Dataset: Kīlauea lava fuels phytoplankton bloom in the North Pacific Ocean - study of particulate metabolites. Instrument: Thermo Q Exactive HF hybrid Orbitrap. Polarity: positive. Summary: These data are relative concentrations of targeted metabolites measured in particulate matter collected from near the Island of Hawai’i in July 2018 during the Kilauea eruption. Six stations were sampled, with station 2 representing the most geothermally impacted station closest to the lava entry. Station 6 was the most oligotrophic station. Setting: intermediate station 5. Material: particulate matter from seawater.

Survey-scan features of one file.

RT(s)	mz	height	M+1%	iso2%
43	107.967	3.2e5	-	-
43	348.825	5.9e5	-	-
43	124.037	4.1e5	-	-
43	148.061	6.5e5	-	-
43	290.848	3.7e5	-	-
43	271.919	3.5e5	-	-
43	129.023	3.4e5	-	-
44	291.068	7.7e5	-	-
44	116.071	7.4e5	-	-
44	504.630	2.9e5	-	-
44	111.092	2.1e5	-	-
44	426.677	3.6e5	-	-
44	342.790	3.3e5	-	-
44	668.522	3.1e5	-	-
44	588.569	3.0e5	-	-
44	544.591	2.9e5	-	-
44	238.820	2.5e5	-	-
44	112.051	8.9e5	-	-
44	189.123	8.4e5	-	-
44	176.092	7.0e5	-	-
44	114.078	4.6e5	-	-
44	148.097	4.4e5	-	-
44	644.531	4.2e5	-	-
44	458.708	4.0e5	-	-
44	424.680	4.0e5	-	-
44	208.039	4.0e5	-	-
44	129.066	3.8e5	-	-
44	454.714	3.5e5	-	-
44	338.778	3.5e5	-	-
44	166.916	3.4e5	-	-
44	516.666	3.4e5	-	-
44	153.039	3.2e5	-	-
44	304.914	3.2e5	-	-
44	482.638	2.7e5	-	-
44	786.436	2.3e5	-	-
44	600.552	2.3e5	-	-
44	340.775	2.3e5	-	-
44	116.107	2.3e5	-	-
45	333.129	7.0e5	-	-
45	398.752	6.2e5	-	-
